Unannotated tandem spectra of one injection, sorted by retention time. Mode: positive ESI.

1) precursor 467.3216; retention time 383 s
| m/z | rel. int. |
|---|---|
| 91.0529 | 778 |
| 136.9219 | 749 |
| 213.1646 | 999 |
| 227.1452 | 749 |
| 229.0177 | 720 |
| 233.0652 | 970 |
| 303.1191 | 661 |
| 307.2565 | 705 |
| 327.1823 | 911 |
| 330.1083 | 735 |
| 335.1828 | 720 |
| 407.1834 | 764 |
| 409.1697 | 778 |
| 423.3362 | 691 |
| 425.2711 | 705 |
| 431.2307 | 940 |
| 450.2191 | 852 |
| 450.2993 | 691 |

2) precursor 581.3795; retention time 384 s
| m/z | rel. int. |
|---|---|
| 187.1177 | 631 |
| 200.9462 | 551 |
| 219.1364 | 586 |
| 243.1282 | 758 |
| 288.9154 | 700 |
| 300.9160 | 609 |
| 352.8743 | 563 |
| 358.2068 | 700 |
| 379.7313 | 723 |
| 410.2372 | 609 |
| 417.1958 | 551 |
| 427.1447 | 689 |
| 438.3351 | 586 |
| 467.3077 | 654 |
| 499.1086 | 700 |
| 503.2789 | 677 |
| 579.3322 | 999 |
| 579.3705 | 563 |

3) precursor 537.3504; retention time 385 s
| m/z | rel. int. |
|---|---|
| 112.1244 | 701 |
| 179.1120 | 984 |
| 221.1094 | 656 |
| 243.8026 | 656 |
| 262.0370 | 656 |
| 303.1857 | 716 |
| 307.1491 | 731 |
| 319.8021 | 760 |
| 333.1680 | 999 |
| 335.2200 | 790 |
| 336.2579 | 879 |
| 344.9458 | 731 |
| 352.8826 | 686 |
| 498.3808 | 775 |
| 505.3137 | 984 |
| 519.2332 | 835 |
| 523.0896 | 745 |
| 535.2885 | 671 |

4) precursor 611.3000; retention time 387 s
| m/z | rel. int. |
|---|---|
| 115.0403 | 238 |
| 221.0228 | 211 |
| 262.9293 | 235 |
| 338.3013 | 217 |
| 372.7514 | 268 |
| 402.2184 | 245 |
| 472.7655 | 224 |
| 486.7319 | 245 |
| 489.2730 | 228 |
| 537.2585 | 364 |
| 538.2570 | 999 |
| 539.2559 | 255 |
| 549.2899 | 238 |
| 551.2654 | 282 |
| 565.2771 | 367 |
| 567.2946 | 836 |
| 568.2997 | 826 |
| 593.2775 | 258 |

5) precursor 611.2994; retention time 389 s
| m/z | rel. int. |
|---|---|
| 172.9538 | 378 |
| 226.2128 | 371 |
| 226.9503 | 513 |
| 322.2111 | 385 |
| 336.2636 | 594 |
| 344.1574 | 378 |
| 365.0601 | 385 |
| 405.1651 | 365 |
| 443.2648 | 371 |
| 465.2097 | 392 |
| 471.1523 | 371 |
| 538.2559 | 851 |
| 539.2578 | 473 |
| 544.1654 | 513 |
| 549.3448 | 398 |
| 552.2688 | 459 |
| 567.2769 | 412 |
| 567.3107 | 999 |

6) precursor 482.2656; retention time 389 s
| m/z | rel. int. |
|---|---|
| 105.0714 | 999 |
| 109.0995 | 377 |
| 158.9584 | 522 |
| 209.1415 | 500 |
| 225.0619 | 369 |
| 290.9222 | 384 |
| 301.1501 | 415 |
| 330.9055 | 384 |
| 344.0872 | 584 |
| 344.2349 | 392 |
| 356.1674 | 553 |
| 389.2680 | 438 |
| 407.2910 | 369 |
| 421.1229 | 500 |
| 423.2411 | 392 |
| 438.7761 | 500 |
| 440.1111 | 576 |
| 446.2701 | 453 |

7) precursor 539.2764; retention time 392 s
| m/z | rel. int. |
|---|---|
| 200.9507 | 999 |
| 226.9467 | 886 |
| 298.8887 | 528 |
| 305.1384 | 528 |
| 335.1857 | 584 |
| 357.1672 | 518 |
| 439.2433 | 481 |
| 442.4899 | 509 |
| 451.2296 | 556 |
| 470.8542 | 584 |
| 479.1474 | 518 |
| 482.2848 | 518 |
| 505.1414 | 594 |
| 508.2515 | 481 |
| 511.2630 | 792 |
| 512.2660 | 697 |
| 512.3021 | 632 |
| 521.2501 | 688 |

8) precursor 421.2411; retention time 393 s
| m/z | rel. int. |
|---|---|
| 137.0406 | 154 |
| 146.9795 | 999 |
| 147.1113 | 138 |
| 164.9917 | 144 |
| 182.1580 | 154 |
| 203.0416 | 194 |
| 206.0478 | 170 |
| 221.0518 | 685 |
| 226.9051 | 138 |
| 241.1738 | 167 |
| 305.1980 | 138 |
| 307.1621 | 191 |
| 321.1433 | 919 |
| 321.6759 | 138 |
| 322.1499 | 369 |
| 335.1425 | 144 |
| 351.1761 | 220 |
| 369.1866 | 138 |

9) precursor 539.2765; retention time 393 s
| m/z | rel. int. |
|---|---|
| 107.0844 | 364 |
| 147.0727 | 407 |
| 173.0718 | 350 |
| 197.0968 | 342 |
| 220.9341 | 371 |
| 232.1302 | 342 |
| 235.1327 | 428 |
| 243.0815 | 421 |
| 261.0674 | 371 |
| 266.9235 | 428 |
| 351.1714 | 342 |
| 359.1866 | 407 |
| 393.2525 | 414 |
| 404.9854 | 435 |
| 417.2891 | 371 |
| 428.3217 | 371 |
| 511.2703 | 999 |
| 537.2514 | 357 |

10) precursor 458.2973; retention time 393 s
| m/z | rel. int. |
|---|---|
| 148.0808 | 128 |
| 157.0698 | 197 |
| 167.0971 | 138 |
| 247.0601 | 169 |
| 250.1762 | 216 |
| 255.1014 | 160 |
| 264.8984 | 160 |
| 331.0380 | 147 |
| 354.1876 | 169 |
| 361.8848 | 200 |
| 373.1551 | 135 |
| 383.1671 | 150 |
| 390.8408 | 138 |
| 398.2622 | 999 |
| 399.1749 | 169 |
| 399.2617 | 141 |
| 400.2699 | 135 |
| 455.3005 | 150 |

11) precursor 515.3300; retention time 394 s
| m/z | rel. int. |
|---|---|
| 107.9655 | 816 |
| 119.0862 | 782 |
| 137.0942 | 749 |
| 142.9293 | 882 |
| 155.0783 | 799 |
| 193.1216 | 999 |
| 215.0895 | 782 |
| 222.1338 | 933 |
| 252.1444 | 733 |
| 299.0165 | 849 |
| 341.1443 | 749 |
| 370.9056 | 949 |
| 411.8631 | 766 |
| 424.9303 | 882 |
| 454.3455 | 949 |
| 455.1859 | 782 |
| 499.3262 | 782 |
| 513.3578 | 982 |

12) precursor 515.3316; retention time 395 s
| m/z | rel. int. |
|---|---|
| 133.1041 | 441 |
| 190.0201 | 313 |
| 217.0614 | 294 |
| 226.8993 | 337 |
| 260.9358 | 300 |
| 263.1264 | 343 |
| 289.1569 | 325 |
| 308.9298 | 374 |
| 353.2446 | 319 |
| 353.2857 | 294 |
| 365.2244 | 362 |
| 435.2904 | 300 |
| 437.2608 | 306 |
| 441.2651 | 362 |
| 453.3009 | 999 |
| 454.3028 | 460 |
| 455.2976 | 423 |
| 480.0508 | 337 |

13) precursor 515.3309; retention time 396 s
| m/z | rel. int. |
|---|---|
| 137.1266 | 84 |
| 140.1376 | 81 |
| 158.9659 | 81 |
| 185.0380 | 150 |
| 203.0106 | 88 |
| 205.0887 | 81 |
| 249.1161 | 85 |
| 284.1526 | 102 |
| 353.2654 | 191 |
| 355.2741 | 82 |
| 435.2937 | 102 |
| 453.2971 | 999 |
| 454.2977 | 365 |
| 455.3039 | 191 |
| 456.3394 | 87 |
| 472.3194 | 90 |
| 477.3066 | 102 |
| 513.3242 | 171 |

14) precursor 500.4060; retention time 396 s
| m/z | rel. int. |
|---|---|
| 95.0551 | 165 |
| 160.9645 | 140 |
| 184.8998 | 116 |
| 201.1321 | 116 |
| 203.0560 | 110 |
| 226.9498 | 114 |
| 236.1461 | 999 |
| 237.1470 | 232 |
| 286.1186 | 114 |
| 287.1597 | 120 |
| 289.2071 | 140 |
| 297.8781 | 116 |
| 302.1906 | 114 |
| 361.7935 | 122 |
| 365.2199 | 133 |
| 377.2757 | 122 |
| 394.3262 | 127 |
| 482.3776 | 202 |

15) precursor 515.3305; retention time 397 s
| m/z | rel. int. |
|---|---|
| 135.1135 | 73 |
| 166.0823 | 66 |
| 213.0422 | 51 |
| 226.9438 | 63 |
| 239.1564 | 66 |
| 248.0932 | 59 |
| 313.1482 | 63 |
| 328.1255 | 52 |
| 329.8040 | 57 |
| 430.2592 | 60 |
| 437.2641 | 61 |
| 453.2955 | 999 |
| 454.2954 | 291 |
| 455.2999 | 197 |
| 455.3934 | 83 |
| 457.0300 | 57 |
| 457.4300 | 54 |
| 471.3209 | 69 |

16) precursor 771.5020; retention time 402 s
| m/z | rel. int. |
|---|---|
| 123.0800 | 494 |
| 291.1376 | 442 |
| 294.9272 | 452 |
| 328.2003 | 421 |
| 345.0506 | 421 |
| 362.9243 | 999 |
| 443.0962 | 463 |
| 449.0987 | 452 |
| 499.3420 | 484 |
| 505.8338 | 494 |
| 529.2352 | 442 |
| 554.1867 | 579 |
| 594.8179 | 621 |
| 602.0917 | 505 |
| 603.2545 | 515 |
| 616.7817 | 473 |
| 639.2794 | 515 |
| 702.1853 | 558 |

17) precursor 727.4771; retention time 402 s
| m/z | rel. int. |
|---|---|
| 149.0943 | 783 |
| 221.1138 | 965 |
| 225.0882 | 849 |
| 251.1993 | 899 |
| 313.1509 | 816 |
| 314.1096 | 766 |
| 321.1431 | 783 |
| 332.1711 | 799 |
| 370.7126 | 799 |
| 414.1994 | 999 |
| 418.8623 | 799 |
| 423.0880 | 916 |
| 426.1645 | 849 |
| 443.0459 | 799 |
| 460.9387 | 999 |
| 473.3309 | 799 |
| 563.3037 | 783 |
| 657.0840 | 799 |

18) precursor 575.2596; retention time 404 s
| m/z | rel. int. |
|---|---|
| 108.9976 | 150 |
| 184.0725 | 109 |
| 187.0410 | 111 |
| 193.0189 | 111 |
| 253.0865 | 137 |
| 258.0988 | 111 |
| 271.1012 | 140 |
| 307.1007 | 490 |
| 308.0999 | 129 |
| 309.1142 | 999 |
| 310.1158 | 288 |
| 323.0929 | 392 |
| 325.1105 | 574 |
| 326.1159 | 168 |
| 327.1282 | 441 |
| 343.1182 | 170 |
| 422.9789 | 117 |
| 573.2822 | 111 |

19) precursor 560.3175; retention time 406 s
| m/z | rel. int. |
|---|---|
| 133.1018 | 77 |
| 143.0850 | 85 |
| 155.0838 | 78 |
| 163.0723 | 133 |
| 169.0981 | 116 |
| 181.0972 | 73 |
| 211.1466 | 116 |
| 212.1516 | 76 |
| 235.1472 | 196 |
| 253.1567 | 74 |
| 271.1665 | 240 |
| 289.1587 | 113 |
| 291.1313 | 175 |
| 309.1146 | 999 |
| 310.1201 | 165 |
| 311.1199 | 105 |
| 327.1276 | 459 |
| 328.1313 | 127 |

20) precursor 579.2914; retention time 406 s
| m/z | rel. int. |
|---|---|
| 91.0528 | 26 |
| 184.0728 | 39 |
| 281.1382 | 30 |
| 293.1382 | 34 |
| 298.2873 | 28 |
| 301.1409 | 139 |
| 302.1388 | 27 |
| 308.9966 | 30 |
| 309.1157 | 999 |
| 310.1180 | 191 |
| 311.1155 | 32 |
| 311.1479 | 56 |
| 313.1160 | 79 |
| 315.1264 | 63 |
| 325.1094 | 39 |
| 327.1245 | 295 |
| 328.1292 | 107 |
| 329.1515 | 27 |

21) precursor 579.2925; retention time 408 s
| m/z | rel. int. |
|---|---|
| 157.1001 | 119 |
| 180.1174 | 123 |
| 184.0678 | 121 |
| 249.0604 | 111 |
| 261.2351 | 109 |
| 279.1834 | 129 |
| 283.2015 | 115 |
| 301.1403 | 885 |
| 302.1483 | 300 |
| 309.1144 | 999 |
| 309.1646 | 117 |
| 310.1196 | 372 |
| 311.1278 | 273 |
| 312.1333 | 133 |
| 315.1295 | 414 |
| 327.1278 | 233 |
| 374.1522 | 135 |
| 377.1107 | 129 |

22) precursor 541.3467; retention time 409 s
| m/z | rel. int. |
|---|---|
| 157.1001 | 437 |
| 204.9356 | 428 |
| 263.1914 | 428 |
| 268.1904 | 500 |
| 280.2553 | 464 |
| 314.9233 | 473 |
| 319.1564 | 446 |
| 327.1288 | 437 |
| 339.2290 | 401 |
| 360.1764 | 553 |
| 393.1547 | 393 |
| 434.2163 | 535 |
| 475.9961 | 553 |
| 479.3497 | 393 |
| 521.2156 | 428 |
| 538.2873 | 535 |
| 539.2690 | 999 |
| 539.3235 | 410 |

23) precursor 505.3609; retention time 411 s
| m/z | rel. int. |
|---|---|
| 125.1046 | 392 |
| 141.0654 | 400 |
| 151.0332 | 392 |
| 201.1410 | 471 |
| 202.0820 | 492 |
| 203.1018 | 400 |
| 205.0892 | 442 |
| 225.1161 | 392 |
| 235.1420 | 450 |
| 248.1626 | 450 |
| 274.0888 | 435 |
| 310.1274 | 407 |
| 337.2812 | 457 |
| 376.2528 | 492 |
| 379.3038 | 999 |
| 387.0809 | 400 |
| 413.2014 | 392 |
| 503.3237 | 450 |

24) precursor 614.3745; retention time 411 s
| m/z | rel. int. |
|---|---|
| 217.1461 | 218 |
| 278.0797 | 194 |
| 287.1026 | 215 |
| 342.1895 | 215 |
| 374.1598 | 464 |
| 375.1705 | 200 |
| 395.1489 | 209 |
| 423.1800 | 243 |
| 431.1805 | 206 |
| 476.2234 | 304 |
| 477.2213 | 255 |
| 487.2437 | 246 |
| 490.2242 | 258 |
| 502.2608 | 215 |
| 545.2932 | 984 |
| 546.2966 | 999 |
| 547.2926 | 261 |
| 547.3155 | 224 |

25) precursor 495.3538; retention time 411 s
| m/z | rel. int. |
|---|---|
| 161.0858 | 515 |
| 200.0104 | 505 |
| 241.0717 | 505 |
| 304.1938 | 526 |
| 313.1730 | 579 |
| 315.1378 | 547 |
| 341.2066 | 557 |
| 345.2292 | 515 |
| 360.8744 | 547 |
| 372.0062 | 536 |
| 393.2206 | 557 |
| 437.1937 | 526 |
| 451.3298 | 515 |
| 452.2732 | 642 |
| 455.3229 | 999 |
| 464.3604 | 673 |
| 475.4073 | 536 |
| 478.1334 | 557 |

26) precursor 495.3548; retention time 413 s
| m/z | rel. int. |
|---|---|
| 159.0765 | 308 |
| 178.0422 | 337 |
| 222.9294 | 291 |
| 225.0680 | 314 |
| 228.9813 | 303 |
| 241.0844 | 291 |
| 272.9002 | 377 |
| 303.1777 | 337 |
| 336.8825 | 354 |
| 341.1038 | 331 |
| 367.0450 | 999 |
| 383.1436 | 297 |
| 385.0626 | 297 |
| 386.0747 | 291 |
| 425.1434 | 297 |
| 426.2891 | 291 |
| 453.3235 | 303 |
| 471.3298 | 314 |

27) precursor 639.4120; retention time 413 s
| m/z | rel. int. |
|---|---|
| 154.9964 | 97 |
| 158.9711 | 126 |
| 205.7878 | 128 |
| 226.9489 | 97 |
| 243.9541 | 124 |
| 251.1715 | 108 |
| 305.1284 | 99 |
| 324.1613 | 106 |
| 338.1293 | 104 |
| 363.2072 | 108 |
| 392.8735 | 102 |
| 394.8523 | 102 |
| 443.1563 | 114 |
| 485.3086 | 181 |
| 485.3731 | 106 |
| 598.7532 | 106 |
| 603.3688 | 102 |
| 639.4075 | 999 |

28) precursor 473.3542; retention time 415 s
| m/z | rel. int. |
|---|---|
| 137.0241 | 894 |
| 137.0404 | 924 |
| 145.0617 | 775 |
| 173.0795 | 820 |
| 175.0751 | 999 |
| 183.0965 | 790 |
| 189.0526 | 701 |
| 209.1301 | 686 |
| 251.1085 | 760 |
| 309.0168 | 760 |
| 317.1683 | 626 |
| 377.2758 | 641 |
| 379.1724 | 790 |
| 387.2878 | 597 |
| 391.2379 | 790 |
| 411.2369 | 611 |
| 417.3130 | 626 |
| 428.3047 | 731 |

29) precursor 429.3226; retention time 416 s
| m/z | rel. int. |
|---|---|
| 95.0843 | 204 |
| 113.0594 | 211 |
| 135.0534 | 211 |
| 137.0987 | 195 |
| 158.9638 | 188 |
| 173.1292 | 367 |
| 176.1142 | 191 |
| 190.1652 | 195 |
| 197.1288 | 195 |
| 201.1604 | 198 |
| 203.1837 | 188 |
| 217.1637 | 201 |
| 228.9029 | 191 |
| 284.1929 | 204 |
| 301.2130 | 525 |
| 311.2924 | 383 |
| 312.3087 | 224 |
| 429.3168 | 999 |

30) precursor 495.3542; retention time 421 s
| m/z | rel. int. |
|---|---|
| 140.1490 | 999 |
| 147.9979 | 506 |
| 170.0888 | 547 |
| 178.9832 | 629 |
| 192.1485 | 917 |
| 235.1287 | 547 |
| 239.1835 | 588 |
| 279.1917 | 547 |
| 284.1485 | 520 |
| 332.1892 | 657 |
| 335.1849 | 561 |
| 337.2759 | 670 |
| 348.2187 | 602 |
| 434.2053 | 575 |
| 451.1677 | 561 |
| 479.2378 | 534 |
| 480.3189 | 520 |
| 493.3305 | 643 |

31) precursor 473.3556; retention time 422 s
| m/z | rel. int. |
|---|---|
| 119.0835 | 817 |
| 132.9910 | 704 |
| 135.1131 | 579 |
| 150.0850 | 749 |
| 166.9422 | 579 |
| 173.1313 | 602 |
| 183.0771 | 590 |
| 189.0465 | 613 |
| 195.1312 | 727 |
| 200.9538 | 999 |
| 202.0640 | 658 |
| 207.1454 | 635 |
| 253.2062 | 772 |
| 283.1730 | 613 |
| 297.1735 | 635 |
| 315.9110 | 783 |
| 363.0769 | 749 |
| 425.3430 | 647 |

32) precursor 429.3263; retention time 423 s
| m/z | rel. int. |
|---|---|
| 107.0843 | 804 |
| 118.9059 | 768 |
| 121.9217 | 561 |
| 136.1171 | 755 |
| 159.1129 | 633 |
| 227.1839 | 670 |
| 233.0296 | 999 |
| 263.1939 | 719 |
| 276.1152 | 609 |
| 281.2082 | 646 |
| 283.2410 | 828 |
| 324.3237 | 658 |
| 327.1278 | 646 |
| 362.2368 | 621 |
| 370.2349 | 609 |
| 389.1977 | 682 |
| 391.1869 | 658 |
| 427.3423 | 646 |

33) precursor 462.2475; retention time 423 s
| m/z | rel. int. |
|---|---|
| 107.0843 | 632 |
| 129.0664 | 670 |
| 149.0948 | 645 |
| 209.0783 | 734 |
| 229.1198 | 759 |
| 256.1418 | 645 |
| 276.1383 | 810 |
| 290.1354 | 695 |
| 297.1128 | 784 |
| 308.8840 | 695 |
| 319.1073 | 695 |
| 327.2034 | 999 |
| 330.8206 | 746 |
| 339.1950 | 822 |
| 355.1169 | 658 |
| 398.3441 | 746 |
| 406.2999 | 784 |
| 408.3484 | 708 |

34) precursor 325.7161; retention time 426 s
| m/z | rel. int. |
|---|---|
| 105.0693 | 414 |
| 107.0863 | 225 |
| 148.1182 | 254 |
| 153.0577 | 363 |
| 153.0848 | 241 |
| 160.1123 | 202 |
| 171.0849 | 212 |
| 173.1275 | 392 |
| 184.1094 | 999 |
| 185.1145 | 254 |
| 210.1415 | 209 |
| 210.9645 | 202 |
| 246.1267 | 585 |
| 258.1875 | 225 |
| 280.2244 | 267 |
| 293.2046 | 215 |
| 303.1859 | 517 |
| 320.2351 | 360 |

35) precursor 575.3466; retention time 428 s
| m/z | rel. int. |
|---|---|
| 135.1156 | 283 |
| 161.0964 | 117 |
| 217.1586 | 999 |
| 218.1565 | 207 |
| 219.1575 | 115 |
| 226.9448 | 117 |
| 239.1437 | 131 |
| 242.9333 | 119 |
| 284.9595 | 123 |
| 288.9106 | 131 |
| 295.2300 | 125 |
| 297.2030 | 129 |
| 297.2392 | 229 |
| 299.1593 | 454 |
| 300.1596 | 301 |
| 317.1762 | 223 |
| 366.8854 | 115 |
| 468.8805 | 135 |

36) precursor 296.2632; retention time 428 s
| m/z | rel. int. |
|---|---|
| 91.0512 | 109 |
| 94.0744 | 63 |
| 97.0293 | 97 |
| 97.0654 | 65 |
| 107.0850 | 122 |
| 114.9148 | 62 |
| 121.0993 | 65 |
| 135.1151 | 132 |
| 142.0849 | 999 |
| 144.0860 | 78 |
| 146.0660 | 65 |
| 157.0953 | 89 |
| 163.1477 | 69 |
| 165.1277 | 75 |
| 210.9451 | 67 |
| 217.1733 | 63 |
| 223.1683 | 186 |
| 269.1007 | 65 |

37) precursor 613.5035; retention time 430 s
| m/z | rel. int. |
|---|---|
| 149.0950 | 68 |
| 161.0128 | 51 |
| 181.0880 | 61 |
| 190.1271 | 48 |
| 265.2193 | 58 |
| 268.8227 | 48 |
| 315.1630 | 83 |
| 318.2397 | 999 |
| 319.2434 | 141 |
| 321.2658 | 66 |
| 339.2395 | 54 |
| 361.8964 | 74 |
| 396.2465 | 112 |
| 397.2510 | 171 |
| 399.2189 | 87 |
| 465.3223 | 48 |
| 526.9052 | 48 |
| 611.3059 | 223 |

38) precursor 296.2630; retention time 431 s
| m/z | rel. int. |
|---|---|
| 95.0843 | 109 |
| 105.0634 | 109 |
| 111.0791 | 183 |
| 111.1148 | 105 |
| 122.1086 | 100 |
| 123.1144 | 140 |
| 125.0577 | 96 |
| 135.1151 | 176 |
| 142.0855 | 999 |
| 143.0910 | 180 |
| 144.0932 | 114 |
| 161.1415 | 109 |
| 189.1594 | 102 |
| 204.9379 | 109 |
| 214.9201 | 96 |
| 223.1687 | 130 |
| 238.1697 | 111 |
| 267.2226 | 111 |

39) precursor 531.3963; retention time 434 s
| m/z | rel. int. |
|---|---|
| 197.0723 | 114 |
| 213.0838 | 108 |
| 227.0917 | 111 |
| 262.9306 | 74 |
| 324.1912 | 90 |
| 330.9811 | 77 |
| 385.1811 | 79 |
| 427.2568 | 113 |
| 457.3383 | 76 |
| 462.3059 | 87 |
| 465.2890 | 93 |
| 471.3445 | 81 |
| 485.6628 | 76 |
| 489.1382 | 97 |
| 495.3453 | 282 |
| 497.3640 | 81 |
| 526.2716 | 74 |
| 531.3892 | 999 |

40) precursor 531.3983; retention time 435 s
| m/z | rel. int. |
|---|---|
| 107.9616 | 900 |
| 188.0802 | 999 |
| 213.1272 | 872 |
| 236.1536 | 661 |
| 246.0419 | 703 |
| 273.0358 | 816 |
| 283.9489 | 732 |
| 293.1953 | 703 |
| 337.9253 | 548 |
| 349.1796 | 548 |
| 358.2112 | 732 |
| 372.9521 | 746 |
| 387.1715 | 548 |
| 399.2114 | 619 |
| 495.3365 | 774 |
| 497.3369 | 605 |
| 502.8423 | 718 |
| 528.4146 | 732 |

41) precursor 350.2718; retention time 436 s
| m/z | rel. int. |
|---|---|
| 94.0742 | 195 |
| 95.0495 | 287 |
| 171.0357 | 180 |
| 179.1808 | 273 |
| 180.1492 | 205 |
| 185.8920 | 146 |
| 200.0473 | 146 |
| 200.8898 | 248 |
| 219.0628 | 195 |
| 302.8940 | 307 |
| 305.1148 | 200 |
| 309.1153 | 239 |
| 309.1643 | 253 |
| 310.1764 | 185 |
| 311.1937 | 185 |
| 318.2406 | 999 |
| 319.2394 | 195 |
| 327.1957 | 214 |

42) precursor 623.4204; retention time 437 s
| m/z | rel. int. |
|---|---|
| 131.0889 | 291 |
| 133.0995 | 308 |
| 147.1138 | 318 |
| 158.9649 | 302 |
| 173.0824 | 280 |
| 259.1289 | 368 |
| 295.0264 | 313 |
| 298.1776 | 280 |
| 312.1731 | 308 |
| 320.2571 | 318 |
| 334.9023 | 280 |
| 355.0911 | 329 |
| 385.2154 | 313 |
| 418.2331 | 335 |
| 531.3425 | 406 |
| 605.4036 | 999 |
| 606.3962 | 445 |
| 609.3289 | 313 |

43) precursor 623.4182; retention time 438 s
| m/z | rel. int. |
|---|---|
| 191.0998 | 351 |
| 279.2463 | 375 |
| 311.1868 | 375 |
| 325.1624 | 381 |
| 325.2054 | 351 |
| 350.2623 | 452 |
| 359.1508 | 357 |
| 387.2376 | 369 |
| 407.1997 | 399 |
| 483.2919 | 577 |
| 531.3430 | 500 |
| 545.2157 | 434 |
| 549.3378 | 452 |
| 605.0674 | 404 |
| 605.2536 | 488 |
| 605.3978 | 999 |
| 607.4018 | 375 |
| 620.4625 | 369 |

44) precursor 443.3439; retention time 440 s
| m/z | rel. int. |
|---|---|
| 127.1137 | 881 |
| 158.9637 | 719 |
| 169.9832 | 632 |
| 185.0273 | 749 |
| 222.1073 | 955 |
| 226.9532 | 632 |
| 227.1451 | 852 |
| 230.0368 | 632 |
| 233.0379 | 808 |
| 241.1585 | 690 |
| 270.1393 | 778 |
| 279.1497 | 690 |
| 305.1600 | 881 |
| 329.1435 | 617 |
| 351.1566 | 661 |
| 367.1759 | 999 |
| 380.3365 | 632 |
| 385.2153 | 617 |

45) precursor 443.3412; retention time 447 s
| m/z | rel. int. |
|---|---|
| 90.9803 | 827 |
| 97.0678 | 859 |
| 107.9672 | 812 |
| 145.0972 | 890 |
| 146.1010 | 999 |
| 169.0082 | 672 |
| 173.0737 | 937 |
| 216.1904 | 905 |
| 218.0496 | 718 |
| 220.9332 | 999 |
| 229.1190 | 718 |
| 271.1989 | 656 |
| 274.9118 | 874 |
| 316.1516 | 812 |
| 323.1791 | 796 |
| 323.2686 | 672 |
| 391.1738 | 968 |
| 409.9331 | 702 |

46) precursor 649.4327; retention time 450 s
| m/z | rel. int. |
|---|---|
| 175.1123 | 48 |
| 215.0926 | 39 |
| 272.9960 | 42 |
| 304.1006 | 45 |
| 309.2448 | 38 |
| 315.1913 | 35 |
| 327.1859 | 36 |
| 334.2689 | 40 |
| 337.2726 | 157 |
| 347.1952 | 999 |
| 348.1980 | 200 |
| 349.2060 | 41 |
| 457.1629 | 36 |
| 479.3099 | 44 |
| 487.1805 | 36 |
| 613.3000 | 36 |
| 628.3796 | 37 |
| 647.4350 | 59 |

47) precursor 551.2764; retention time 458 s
| m/z | rel. int. |
|---|---|
| 97.0974 | 414 |
| 101.0030 | 315 |
| 121.0704 | 414 |
| 194.1154 | 394 |
| 203.0274 | 414 |
| 223.0835 | 322 |
| 240.2254 | 361 |
| 244.1589 | 322 |
| 302.0209 | 401 |
| 310.1615 | 447 |
| 315.2999 | 421 |
| 353.2619 | 440 |
| 460.2219 | 414 |
| 462.2350 | 335 |
| 463.2068 | 414 |
| 523.2635 | 335 |
| 533.2490 | 999 |
| 549.2332 | 388 |

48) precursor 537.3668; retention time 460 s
| m/z | rel. int. |
|---|---|
| 194.9290 | 356 |
| 208.1068 | 281 |
| 219.1450 | 772 |
| 231.1308 | 270 |
| 236.9213 | 270 |
| 262.9255 | 281 |
| 301.2575 | 302 |
| 304.9511 | 335 |
| 332.9308 | 319 |
| 333.1560 | 351 |
| 378.9169 | 329 |
| 449.8302 | 324 |
| 477.3326 | 999 |
| 479.3381 | 319 |
| 480.4340 | 324 |
| 507.2241 | 275 |
| 535.0953 | 292 |
| 535.3163 | 292 |

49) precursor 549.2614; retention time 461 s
| m/z | rel. int. |
|---|---|
| 149.1338 | 375 |
| 161.1264 | 329 |
| 175.1383 | 342 |
| 221.0969 | 355 |
| 233.1168 | 421 |
| 248.9155 | 368 |
| 272.9432 | 342 |
| 339.1184 | 316 |
| 385.1020 | 335 |
| 412.1622 | 368 |
| 412.2349 | 322 |
| 437.0526 | 335 |
| 477.2276 | 624 |
| 481.3378 | 329 |
| 521.2515 | 999 |
| 522.2717 | 545 |
| 547.4177 | 368 |
| 547.4683 | 342 |

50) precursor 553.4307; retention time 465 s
| m/z | rel. int. |
|---|---|
| 143.0792 | 89 |
| 145.0188 | 87 |
| 149.1314 | 76 |
| 184.9623 | 73 |
| 223.0930 | 78 |
| 299.1943 | 999 |
| 300.1952 | 123 |
| 311.2006 | 81 |
| 319.2036 | 80 |
| 325.1370 | 73 |
| 337.1787 | 70 |
| 347.2070 | 86 |
| 353.2631 | 70 |
| 388.1975 | 89 |
| 389.2177 | 106 |
| 465.1418 | 94 |
| 492.3421 | 80 |
| 535.2661 | 80 |

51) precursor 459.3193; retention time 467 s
| m/z | rel. int. |
|---|---|
| 125.0188 | 113 |
| 129.9860 | 79 |
| 132.8262 | 87 |
| 143.0268 | 82 |
| 181.0449 | 87 |
| 205.0462 | 77 |
| 233.1379 | 85 |
| 251.1232 | 999 |
| 252.1290 | 230 |
| 275.9003 | 79 |
| 310.2041 | 94 |
| 315.1893 | 94 |
| 343.1284 | 102 |
| 345.0703 | 92 |
| 347.1845 | 77 |
| 373.2042 | 80 |
| 457.3135 | 230 |
| 457.3481 | 95 |

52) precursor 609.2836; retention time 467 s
| m/z | rel. int. |
|---|---|
| 168.9311 | 163 |
| 200.9490 | 249 |
| 348.1924 | 153 |
| 367.1911 | 273 |
| 435.1776 | 261 |
| 503.2369 | 254 |
| 522.2608 | 204 |
| 531.2424 | 312 |
| 532.2504 | 381 |
| 532.9794 | 163 |
| 549.2435 | 319 |
| 550.2499 | 414 |
| 551.2606 | 225 |
| 559.2416 | 220 |
| 560.2244 | 192 |
| 560.2532 | 175 |
| 591.2610 | 999 |
| 592.2661 | 441 |

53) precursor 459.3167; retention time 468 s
| m/z | rel. int. |
|---|---|
| 97.1112 | 126 |
| 125.0187 | 157 |
| 125.1355 | 77 |
| 149.0900 | 147 |
| 196.9486 | 87 |
| 231.1426 | 74 |
| 251.1230 | 999 |
| 252.1250 | 282 |
| 253.7837 | 90 |
| 255.0980 | 78 |
| 309.1707 | 80 |
| 313.2786 | 84 |
| 315.1873 | 123 |
| 346.2357 | 86 |
| 347.1806 | 87 |
| 367.1928 | 84 |
| 373.2080 | 86 |
| 457.3144 | 179 |

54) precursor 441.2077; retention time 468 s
| m/z | rel. int. |
|---|---|
| 149.0170 | 170 |
| 168.9259 | 164 |
| 174.0811 | 174 |
| 189.0635 | 170 |
| 201.1378 | 187 |
| 207.0945 | 200 |
| 225.0799 | 164 |
| 231.1335 | 177 |
| 272.0755 | 220 |
| 312.1946 | 229 |
| 321.2074 | 193 |
| 322.2006 | 157 |
| 331.8856 | 160 |
| 339.2159 | 177 |
| 357.2233 | 167 |
| 362.1685 | 164 |
| 373.2106 | 999 |
| 374.2206 | 197 |

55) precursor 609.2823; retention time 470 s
| m/z | rel. int. |
|---|---|
| 200.9487 | 999 |
| 202.9539 | 299 |
| 241.0839 | 315 |
| 275.1403 | 299 |
| 279.1626 | 272 |
| 287.2373 | 342 |
| 299.1469 | 267 |
| 304.2319 | 299 |
| 334.7851 | 299 |
| 337.1015 | 304 |
| 339.1362 | 262 |
| 349.2380 | 342 |
| 367.1934 | 272 |
| 368.1877 | 369 |
| 481.2716 | 315 |
| 514.2401 | 369 |
| 591.2468 | 502 |
| 592.0367 | 272 |

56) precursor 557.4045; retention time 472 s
| m/z | rel. int. |
|---|---|
| 129.0731 | 602 |
| 137.0754 | 441 |
| 199.0349 | 433 |
| 240.0714 | 397 |
| 279.0928 | 411 |
| 333.0032 | 566 |
| 346.1912 | 448 |
| 349.2083 | 705 |
| 350.2084 | 463 |
| 364.9538 | 374 |
| 379.2735 | 389 |
| 411.1682 | 397 |
| 474.1509 | 397 |
| 525.3582 | 999 |
| 525.3890 | 698 |
| 526.3693 | 500 |
| 527.3696 | 830 |
| 555.2626 | 492 |

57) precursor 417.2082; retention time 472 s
| m/z | rel. int. |
|---|---|
| 112.1155 | 145 |
| 150.1241 | 130 |
| 163.1459 | 121 |
| 170.0011 | 87 |
| 171.1109 | 135 |
| 194.0462 | 101 |
| 216.0301 | 99 |
| 258.0627 | 118 |
| 267.2126 | 101 |
| 295.1742 | 116 |
| 297.2465 | 104 |
| 328.2229 | 140 |
| 343.1835 | 92 |
| 349.2097 | 999 |
| 350.2101 | 367 |
| 351.2232 | 106 |
| 353.3188 | 157 |
| 415.3219 | 220 |

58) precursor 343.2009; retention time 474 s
| m/z | rel. int. |
|---|---|
| 97.9803 | 422 |
| 105.0004 | 577 |
| 107.0825 | 551 |
| 111.9831 | 508 |
| 117.0795 | 525 |
| 123.0122 | 457 |
| 145.0285 | 508 |
| 147.1238 | 577 |
| 165.0124 | 474 |
| 174.0002 | 431 |
| 178.0267 | 431 |
| 189.0339 | 560 |
| 207.1409 | 500 |
| 209.0471 | 999 |
| 211.1068 | 457 |
| 215.0431 | 448 |
| 215.1073 | 491 |
| 228.1093 | 457 |

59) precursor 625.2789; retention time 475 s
| m/z | rel. int. |
|---|---|
| 220.9312 | 218 |
| 226.9513 | 179 |
| 284.2772 | 135 |
| 288.9200 | 145 |
| 325.2052 | 169 |
| 343.2104 | 143 |
| 349.1846 | 160 |
| 466.2529 | 156 |
| 494.2538 | 175 |
| 521.2554 | 241 |
| 538.2569 | 555 |
| 539.2626 | 352 |
| 565.2448 | 602 |
| 566.2465 | 228 |
| 581.2710 | 184 |
| 607.2565 | 158 |
| 623.4175 | 184 |
| 625.2705 | 999 |

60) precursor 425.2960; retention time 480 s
| m/z | rel. int. |
|---|---|
| 127.1088 | 999 |
| 138.9064 | 486 |
| 169.0455 | 660 |
| 171.1141 | 632 |
| 189.0094 | 587 |
| 191.0093 | 403 |
| 272.9076 | 431 |
| 301.1555 | 449 |
| 308.1822 | 431 |
| 319.1900 | 431 |
| 357.2325 | 385 |
| 358.2414 | 587 |
| 369.1951 | 385 |
| 379.2163 | 440 |
| 385.1691 | 587 |
| 393.2415 | 403 |
| 393.3363 | 486 |
| 423.1940 | 394 |

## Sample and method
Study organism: Scleractinia
Mass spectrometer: maXis
Preparation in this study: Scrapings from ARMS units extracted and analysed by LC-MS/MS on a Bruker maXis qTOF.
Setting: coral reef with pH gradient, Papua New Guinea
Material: ARMS unit scrapings
Method: maXis qTOF LC-MS
Project: Papua New Guinea pH gradient ARMS
